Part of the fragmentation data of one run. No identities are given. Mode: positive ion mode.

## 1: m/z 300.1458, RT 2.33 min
300.147 : 9
282.133 : 11
232.085 : 7
224.045 : 10
107.067 : 8
106.066 : 100
93.058 : 51
51.022 : 30
43.068 : 9
43.056 : 24

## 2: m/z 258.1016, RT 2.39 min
240.073 : 53
231.206 : 15
168.043 : 22
137.014 : 25
133.015 : 16
114.920 : 20
106.064 : 46
93.054 : 100
83.055 : 48
67.047 : 13

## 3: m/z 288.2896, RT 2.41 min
226.858 : 16
217.119 : 100
148.128 : 15
148.089 : 26
88.074 : 15
74.942 : 14
70.084 : 22
70.068 : 14
49.064 : 21
42.037 : 13

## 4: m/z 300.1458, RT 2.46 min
201.819 : 5
183.067 : 9
183.039 : 8
137.007 : 8
106.129 : 12
106.109 : 14
106.065 : 100
93.059 : 35
45.068 : 8
45.045 : 26

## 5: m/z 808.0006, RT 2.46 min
807.989 : 100
675.957 : 10
654.637 : 11
645.032 : 25
456.460 : 8
422.899 : 9
388.988 : 15
325.277 : 8
264.890 : 9
76.918 : 8

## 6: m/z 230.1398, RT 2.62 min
221.045 : 27
172.094 : 47
166.003 : 27
148.082 : 41
123.090 : 26
107.069 : 34
96.067 : 79
93.058 : 100
83.009 : 23
65.015 : 13

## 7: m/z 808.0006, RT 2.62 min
807.991 : 100
732.870 : 9
677.741 : 10
655.422 : 10
647.558 : 8
622.562 : 7
571.629 : 6
550.765 : 6
442.046 : 7
177.136 : 6

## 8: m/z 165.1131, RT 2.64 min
147.925 : 31
144.121 : 20
94.072 : 84
66.038 : 24
54.033 : 36
48.916 : 33
42.056 : 40
42.036 : 100

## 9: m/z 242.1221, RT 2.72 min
231.046 : 14
211.087 : 17
182.784 : 8
170.115 : 9
170.076 : 17
148.016 : 30
134.819 : 25
106.066 : 100
91.053 : 44
69.916 : 14

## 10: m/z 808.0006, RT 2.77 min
808.002 : 100
783.514 : 11
624.658 : 9
590.467 : 10
497.754 : 10
492.960 : 10
364.103 : 19
345.887 : 9
332.160 : 9
275.302 : 13

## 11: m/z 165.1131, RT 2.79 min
133.970 : 11
108.068 : 17
107.066 : 22
95.909 : 11
66.097 : 11
66.059 : 29
66.037 : 100

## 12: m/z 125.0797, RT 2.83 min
97.863 : 8
90.060 : 10
84.045 : 14
78.005 : 9
72.875 : 12
71.976 : 10
52.012 : 10
44.957 : 10
42.036 : 100

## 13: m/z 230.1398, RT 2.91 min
230.137 : 23
188.109 : 63
172.084 : 60
133.083 : 45
124.142 : 24
124.081 : 96
118.064 : 24
91.054 : 100
77.037 : 65
66.030 : 40

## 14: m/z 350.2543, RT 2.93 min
320.117 : 11
304.192 : 12
301.189 : 7
278.995 : 7
249.720 : 7
185.161 : 17
185.112 : 54
115.121 : 21
115.091 : 100
87.061 : 26

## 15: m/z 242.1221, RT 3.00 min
158.930 : 8
148.016 : 9
134.039 : 16
115.986 : 10
106.883 : 12
106.091 : 18
106.064 : 100
86.944 : 11
71.085 : 42
52.024 : 9

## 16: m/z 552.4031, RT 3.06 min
552.407 : 61
369.341 : 9
184.119 : 12
184.072 : 76
175.190 : 8
142.931 : 8
104.110 : 100
86.095 : 26
85.105 : 16
71.071 : 14

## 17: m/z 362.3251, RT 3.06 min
345.248 : 18
235.224 : 10
95.134 : 12
95.086 : 30
85.101 : 24
71.083 : 42
67.051 : 18
57.072 : 100
43.058 : 21
41.042 : 27

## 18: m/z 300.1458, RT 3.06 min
290.053 : 5
259.040 : 6
236.084 : 5
224.095 : 6
119.999 : 7
116.843 : 6
106.062 : 100
93.057 : 29
80.044 : 8
45.031 : 9

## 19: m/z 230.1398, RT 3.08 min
167.040 : 42
157.142 : 35
133.077 : 100
131.061 : 56
80.079 : 30
80.051 : 48
79.057 : 65
66.036 : 42

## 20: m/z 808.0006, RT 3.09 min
769.165 : 83
743.309 : 77
682.680 : 95
619.664 : 100
611.163 : 88
598.311 : 87
542.291 : 77
438.864 : 100
404.192 : 84
74.086 : 89

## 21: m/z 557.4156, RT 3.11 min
353.212 : 20
315.081 : 19
222.134 : 13
177.111 : 18
154.125 : 76
89.057 : 56
87.044 : 14
85.104 : 21
58.075 : 31
45.034 : 100

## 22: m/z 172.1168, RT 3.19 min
166.958 : 13
159.800 : 16
107.966 : 11
60.927 : 16
57.073 : 33
41.058 : 18
41.038 : 100

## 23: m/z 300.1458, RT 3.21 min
236.092 : 31
195.051 : 13
174.097 : 10
119.002 : 9
106.136 : 10
106.062 : 100
104.055 : 9
95.886 : 9
93.058 : 52
89.057 : 16

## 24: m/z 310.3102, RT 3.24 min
184.855 : 17
97.132 : 34
97.103 : 100
83.093 : 25
83.066 : 21
55.076 : 16
55.057 : 65
43.056 : 18
43.018 : 35
41.041 : 32

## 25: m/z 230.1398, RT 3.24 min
201.089 : 5
175.959 : 6
151.905 : 6
128.046 : 21
108.065 : 14
103.991 : 4
77.063 : 6
77.035 : 15
72.086 : 11
72.027 : 100

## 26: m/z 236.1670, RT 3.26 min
218.061 : 18
129.079 : 15
129.042 : 20
115.093 : 35
111.850 : 11
75.050 : 32
75.030 : 57
60.030 : 18
59.049 : 27
59.030 : 100

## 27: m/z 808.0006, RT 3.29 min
807.995 : 100
757.950 : 10
680.514 : 27
641.317 : 10
574.264 : 13
474.300 : 10
411.973 : 10
411.917 : 28
365.402 : 20
340.244 : 10

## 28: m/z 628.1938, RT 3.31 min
429.086 : 19
371.095 : 36
355.068 : 100
341.026 : 20
281.052 : 20
223.056 : 31
207.032 : 12
78.024 : 7
73.078 : 8
73.049 : 37

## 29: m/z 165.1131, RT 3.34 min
158.137 : 11
150.154 : 10
101.004 : 10
77.964 : 13
66.059 : 16
66.033 : 100
42.045 : 8
42.033 : 14

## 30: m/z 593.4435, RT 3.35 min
177.116 : 68
133.147 : 25
133.093 : 71
124.088 : 46
111.118 : 46
89.062 : 100
87.040 : 18
80.051 : 77
69.073 : 33
57.067 : 32

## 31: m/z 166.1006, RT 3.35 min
163.033 : 12
93.929 : 11
80.054 : 21
77.104 : 12
77.085 : 13
77.060 : 28
77.037 : 100
70.085 : 11
53.037 : 27
40.057 : 23

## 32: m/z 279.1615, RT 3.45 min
261.963 : 8
184.785 : 8
158.122 : 25
149.023 : 100
115.052 : 9
81.071 : 32
68.053 : 16
65.094 : 14
65.041 : 50
63.996 : 9

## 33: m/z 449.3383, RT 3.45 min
366.812 : 6
297.164 : 6
234.231 : 5
227.881 : 6
218.140 : 27
180.091 : 5
175.968 : 5
104.880 : 5
90.942 : 5
59.060 : 100

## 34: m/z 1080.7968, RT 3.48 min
1036.570 : 17
1006.421 : 25
687.880 : 35
463.111 : 15
416.814 : 15
385.359 : 41
177.107 : 46
153.111 : 16
147.810 : 30
89.058 : 100

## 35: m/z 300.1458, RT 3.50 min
227.812 : 12
208.063 : 32
137.011 : 15
108.081 : 9
106.141 : 12
106.114 : 13
106.065 : 100
93.075 : 26
93.051 : 21
90.968 : 38

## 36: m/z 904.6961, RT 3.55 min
887.762 : 28
415.216 : 36
341.326 : 55
177.112 : 100
133.080 : 67
89.060 : 27
87.045 : 57
85.098 : 53
71.087 : 43
57.074 : 40

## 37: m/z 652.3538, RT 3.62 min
621.304 : 100
565.249 : 17
509.183 : 27
453.121 : 18
433.195 : 17
433.153 : 24
359.072 : 9
336.175 : 10
263.108 : 9
193.059 : 9

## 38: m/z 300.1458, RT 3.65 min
300.146 : 21
264.111 : 33
227.814 : 23
180.026 : 16
156.067 : 25
106.106 : 16
106.069 : 100
105.072 : 18
93.058 : 57
59.030 : 29

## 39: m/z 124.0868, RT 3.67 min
112.476 : 14
105.020 : 17
86.456 : 13
79.749 : 14
77.868 : 16
76.149 : 13
63.867 : 14
50.315 : 13
50.019 : 76
42.035 : 100

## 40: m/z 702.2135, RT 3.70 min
429.066 : 14
371.112 : 25
355.071 : 100
341.016 : 26
281.050 : 39
267.023 : 18
266.991 : 13
251.039 : 26
223.072 : 15
73.044 : 18

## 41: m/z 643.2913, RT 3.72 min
643.293 : 100
453.362 : 6
410.334 : 2
387.298 : 2
352.147 : 2
317.359 : 2
306.173 : 2
109.103 : 3
95.090 : 3
80.949 : 10

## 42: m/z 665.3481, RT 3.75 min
536.306 : 11
487.188 : 23
451.223 : 8
416.013 : 8
337.703 : 9
309.872 : 9
281.057 : 13
254.954 : 10
152.160 : 9
45.046 : 100

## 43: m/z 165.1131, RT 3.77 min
160.054 : 13
145.235 : 100
137.577 : 19
90.667 : 16
77.052 : 13
66.047 : 50
64.521 : 24
48.499 : 12
42.777 : 17
42.458 : 16

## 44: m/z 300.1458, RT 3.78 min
282.130 : 10
202.093 : 12
182.098 : 46
150.029 : 19
147.030 : 14
128.986 : 6
127.138 : 6
118.999 : 27
106.061 : 100
93.058 : 11

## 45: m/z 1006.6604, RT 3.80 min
787.034 : 19
765.379 : 47
709.323 : 100
653.262 : 86
637.382 : 24
635.246 : 30
599.319 : 32
543.255 : 43
433.261 : 35
377.180 : 27

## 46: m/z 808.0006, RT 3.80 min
807.993 : 100
757.565 : 7
675.971 : 11
600.433 : 7
392.893 : 6
392.199 : 11
378.019 : 7
346.187 : 7
186.918 : 10
75.025 : 7

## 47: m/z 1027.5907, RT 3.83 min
947.470 : 48
824.513 : 47
741.415 : 40
719.773 : 39
390.075 : 36
348.027 : 59
185.962 : 100
173.977 : 42
147.999 : 59
143.825 : 45

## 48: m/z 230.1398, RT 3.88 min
187.158 : 19
187.111 : 42
129.062 : 25
107.058 : 73
106.061 : 68
104.086 : 28
104.050 : 100
79.074 : 19
77.038 : 56
42.032 : 59

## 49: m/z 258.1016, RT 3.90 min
221.003 : 7
203.879 : 10
133.008 : 37
111.854 : 8
106.062 : 100
89.011 : 9
73.046 : 21
67.038 : 23
58.064 : 27
53.901 : 9

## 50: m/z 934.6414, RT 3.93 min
749.434 : 68
731.403 : 80
693.362 : 97
675.356 : 65
637.291 : 72
583.371 : 40
581.240 : 53
563.240 : 38
527.299 : 100
471.232 : 68

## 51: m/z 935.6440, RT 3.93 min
749.414 : 38
732.400 : 42
694.375 : 54
693.367 : 75
638.307 : 70
637.296 : 82
581.233 : 100
527.297 : 100
471.236 : 67
415.173 : 95

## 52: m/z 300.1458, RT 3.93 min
282.130 : 17
208.058 : 28
159.092 : 14
150.059 : 23
150.035 : 57
119.026 : 22
118.995 : 48
106.069 : 100
93.053 : 43
79.070 : 27

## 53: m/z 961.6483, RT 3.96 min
936.263 : 51
851.170 : 60
616.931 : 39
575.917 : 43
535.907 : 51
307.803 : 37
273.954 : 59
129.029 : 41
73.927 : 38
45.042 : 100

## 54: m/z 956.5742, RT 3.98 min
956.578 : 100
930.363 : 8
921.710 : 8
812.271 : 7
789.969 : 15
533.963 : 8
502.121 : 8
403.714 : 8
274.091 : 7
176.797 : 7

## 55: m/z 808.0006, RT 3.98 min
807.989 : 100
752.183 : 13
539.983 : 11
523.947 : 16
486.883 : 10
441.406 : 12
397.197 : 7
322.300 : 7
304.185 : 7
107.123 : 11

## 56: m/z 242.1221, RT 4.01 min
226.105 : 20
203.034 : 10
199.894 : 11
129.072 : 17
106.065 : 100
98.948 : 12
93.053 : 55
69.044 : 18
58.926 : 12
41.907 : 11

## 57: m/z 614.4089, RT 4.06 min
453.324 : 62
423.348 : 62
392.745 : 57
362.964 : 78
330.184 : 62
283.183 : 79
283.038 : 55
260.274 : 61
225.895 : 57
165.057 : 100

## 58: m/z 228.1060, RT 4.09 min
201.986 : 12
186.073 : 31
182.784 : 20
175.153 : 10
155.065 : 12
106.062 : 100
93.056 : 10
66.909 : 10

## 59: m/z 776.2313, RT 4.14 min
717.820 : 17
445.108 : 25
429.082 : 45
371.099 : 100
355.104 : 23
355.066 : 88
281.049 : 52
223.057 : 20
199.227 : 22
185.076 : 12

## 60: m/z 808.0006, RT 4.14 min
807.990 : 100
747.339 : 7
340.175 : 4
277.709 : 4
271.260 : 12
184.084 : 11
182.109 : 10
94.006 : 5
87.886 : 6
70.094 : 5

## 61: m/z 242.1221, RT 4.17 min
181.992 : 22
134.066 : 28
133.026 : 22
106.059 : 34
98.096 : 100
93.053 : 37
91.053 : 29
79.041 : 56
55.053 : 43
42.038 : 62

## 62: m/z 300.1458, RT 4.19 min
282.144 : 23
244.260 : 22
236.085 : 12
172.094 : 13
150.034 : 46
147.024 : 22
107.068 : 17
106.066 : 100
80.042 : 12
67.041 : 34

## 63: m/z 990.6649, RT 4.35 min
990.651 : 91
695.454 : 21
693.321 : 56
675.351 : 19
637.253 : 45
583.335 : 25
527.259 : 31
471.198 : 100
250.125 : 24
144.973 : 25

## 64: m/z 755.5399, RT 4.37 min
755.541 : 14
403.114 : 3
185.074 : 16
184.151 : 3
184.072 : 100
124.999 : 7
86.097 : 7

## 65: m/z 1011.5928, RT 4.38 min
1011.583 : 100
1004.375 : 23
749.209 : 14
676.374 : 14
570.900 : 12
536.475 : 12
382.019 : 18
304.777 : 12
286.274 : 12
254.716 : 17

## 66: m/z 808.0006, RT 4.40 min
808.000 : 100
756.175 : 8
748.501 : 6
649.490 : 8
583.958 : 10
582.040 : 6
372.748 : 11
320.364 : 6
262.323 : 8
166.818 : 12

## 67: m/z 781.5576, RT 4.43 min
781.553 : 13
185.073 : 13
184.191 : 3
184.073 : 100
86.099 : 3

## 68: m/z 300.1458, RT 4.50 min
265.180 : 15
252.087 : 16
198.119 : 55
196.145 : 43
137.007 : 53
106.062 : 100
93.877 : 21
93.059 : 56
80.048 : 51
69.068 : 27

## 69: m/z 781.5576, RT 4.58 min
588.667 : 20
250.007 : 4
232.984 : 4
191.219 : 7
190.777 : 5
185.104 : 6
185.069 : 10
184.068 : 100
183.039 : 4
108.971 : 6

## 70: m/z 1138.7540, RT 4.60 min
1138.759 : 100
873.953 : 35
788.474 : 31
785.372 : 46
731.403 : 47
729.304 : 61
675.350 : 48
619.300 : 40
563.233 : 46
510.340 : 31

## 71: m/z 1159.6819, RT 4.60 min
1159.666 : 100
1155.835 : 10
847.696 : 10
711.384 : 11
649.893 : 18
621.313 : 11
565.583 : 10
493.518 : 17
361.851 : 11
99.944 : 10

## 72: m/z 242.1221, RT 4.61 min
175.123 : 25
106.111 : 15
106.063 : 100
98.069 : 12
79.054 : 27
78.051 : 20
78.030 : 55
77.041 : 26
62.992 : 20
56.046 : 16

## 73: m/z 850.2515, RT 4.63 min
843.806 : 21
429.088 : 34
415.045 : 54
371.127 : 31
355.157 : 27
355.060 : 100
281.058 : 46
223.059 : 41
149.151 : 35
149.038 : 24

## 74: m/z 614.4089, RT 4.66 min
614.407 : 100
452.191 : 7
323.952 : 10
258.165 : 12
200.824 : 7
193.019 : 10
106.060 : 20
91.071 : 7
89.060 : 15
59.055 : 16

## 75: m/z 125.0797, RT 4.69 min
68.049 : 20
67.070 : 13
67.038 : 100
49.982 : 7

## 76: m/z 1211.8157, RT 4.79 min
1046.725 : 20
1045.631 : 5
951.507 : 10
896.463 : 4
785.461 : 5
783.337 : 9
706.872 : 5
617.265 : 10
260.168 : 25
259.165 : 100

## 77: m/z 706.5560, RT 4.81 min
706.548 : 10
186.079 : 4
185.075 : 18
184.073 : 100

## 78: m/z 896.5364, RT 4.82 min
828.892 : 5
828.544 : 100
769.519 : 11
769.449 : 18
645.516 : 6
552.504 : 5
311.941 : 11
208.014 : 7
119.085 : 6
86.093 : 6

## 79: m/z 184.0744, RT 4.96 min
99.002 : 19
98.983 : 39
93.056 : 70
80.990 : 24
80.970 : 57
71.074 : 23
60.079 : 49
56.051 : 42
45.057 : 40
45.032 : 100

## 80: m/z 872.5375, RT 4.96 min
805.621 : 5
805.525 : 6
804.645 : 15
804.552 : 100
746.467 : 6
745.467 : 18
621.483 : 7
616.225 : 9
489.235 : 5
146.970 : 7

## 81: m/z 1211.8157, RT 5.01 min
1009.010 : 12
933.413 : 9
897.554 : 8
817.070 : 13
637.290 : 9
619.268 : 16
419.280 : 9
259.265 : 8
259.166 : 100
85.030 : 12

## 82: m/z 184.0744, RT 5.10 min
125.012 : 20
122.974 : 23
112.934 : 26
104.109 : 40
98.985 : 39
96.054 : 14
80.974 : 100
71.075 : 26
56.051 : 35

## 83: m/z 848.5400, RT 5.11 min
848.527 : 14
790.208 : 10
780.552 : 100
749.596 : 11
749.512 : 59
721.461 : 38
597.505 : 16
479.335 : 11
294.309 : 13
60.081 : 16

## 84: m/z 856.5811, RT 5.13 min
856.573 : 100
798.540 : 11
797.495 : 30
673.510 : 30
654.860 : 14
399.963 : 7
394.260 : 9
242.007 : 9
91.006 : 8
77.949 : 7

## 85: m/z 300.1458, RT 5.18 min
228.790 : 8
208.059 : 17
173.122 : 11
106.124 : 8
106.063 : 100
101.970 : 8
93.089 : 8
93.057 : 32
81.060 : 8
44.903 : 6

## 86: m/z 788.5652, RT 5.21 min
788.565 : 100
730.489 : 21
729.473 : 66
708.722 : 10
566.663 : 16
378.217 : 15
185.067 : 10
184.106 : 10
184.067 : 62
146.983 : 33

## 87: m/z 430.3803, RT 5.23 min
430.385 : 27
400.156 : 7
387.802 : 7
311.296 : 15
205.122 : 12
165.088 : 100
164.085 : 45
136.092 : 9
135.105 : 11
121.068 : 20

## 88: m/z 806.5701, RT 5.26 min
806.576 : 77
747.497 : 26
622.490 : 6
601.492 : 6
480.000 : 9
247.158 : 6
185.085 : 7
184.107 : 16
184.070 : 100
146.980 : 12

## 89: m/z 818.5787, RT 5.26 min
818.568 : 100
759.490 : 35
644.528 : 4
635.513 : 19
437.373 : 3
327.290 : 9
184.069 : 45
146.987 : 7
86.095 : 10
71.088 : 7

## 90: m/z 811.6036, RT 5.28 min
811.597 : 18
186.074 : 7
185.078 : 10
184.072 : 100
86.097 : 7

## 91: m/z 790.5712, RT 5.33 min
790.565 : 100
744.532 : 6
732.582 : 5
732.500 : 12
731.499 : 74
418.985 : 6
146.987 : 5
86.103 : 14
59.048 : 11
57.044 : 5

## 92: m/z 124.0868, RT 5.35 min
95.007 : 12
61.075 : 17
47.961 : 11
44.911 : 14
43.924 : 11
42.056 : 17
42.035 : 100

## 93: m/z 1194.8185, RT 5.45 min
1194.814 : 100
897.484 : 10
841.417 : 23
785.363 : 19
731.411 : 23
729.294 : 21
675.357 : 10
619.283 : 10
563.230 : 14
259.167 : 13

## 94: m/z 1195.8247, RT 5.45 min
1195.824 : 100
897.485 : 15
841.417 : 22
786.354 : 17
785.358 : 43
731.413 : 39
729.297 : 30
675.355 : 24
619.290 : 25
563.228 : 36

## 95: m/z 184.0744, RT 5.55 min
125.004 : 26
106.073 : 17
104.106 : 16
98.986 : 60
81.008 : 20
80.973 : 100
77.038 : 49
71.077 : 16
62.964 : 17
56.048 : 22

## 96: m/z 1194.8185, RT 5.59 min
1194.822 : 100
897.467 : 25
841.412 : 54
818.822 : 16
785.371 : 23
731.413 : 37
729.295 : 20
675.355 : 24
373.953 : 17
260.168 : 24

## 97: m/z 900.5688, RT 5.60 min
833.609 : 6
832.846 : 7
832.777 : 10
832.581 : 100
773.605 : 5
773.516 : 25
451.551 : 6
337.977 : 8
313.946 : 17
237.884 : 11

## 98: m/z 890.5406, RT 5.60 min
890.532 : 28
832.746 : 11
832.581 : 100
773.560 : 22
773.486 : 31
640.011 : 12
629.433 : 10
294.063 : 12
281.879 : 11
86.097 : 10

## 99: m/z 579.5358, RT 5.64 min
579.529 : 100
193.188 : 9
97.099 : 12
95.100 : 7
95.081 : 15
85.106 : 7
81.066 : 13
71.085 : 49
69.072 : 7
57.071 : 16

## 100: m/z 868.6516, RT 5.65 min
810.671 : 14
810.596 : 85
809.552 : 14
808.605 : 20
660.488 : 22
625.541 : 14
543.201 : 43
372.821 : 13
341.023 : 21
184.072 : 100

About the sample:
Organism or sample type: Rattus norvegicus
Sample: material: plasma; treatment: whole grain + resistant starch; method: lipidomics CSH MS/MS positive; group: pooled sample per diet group
Data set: Metabolomics Workbench ST000343 - GNPS - Modification of metabolites by gut microbiota in response to diet
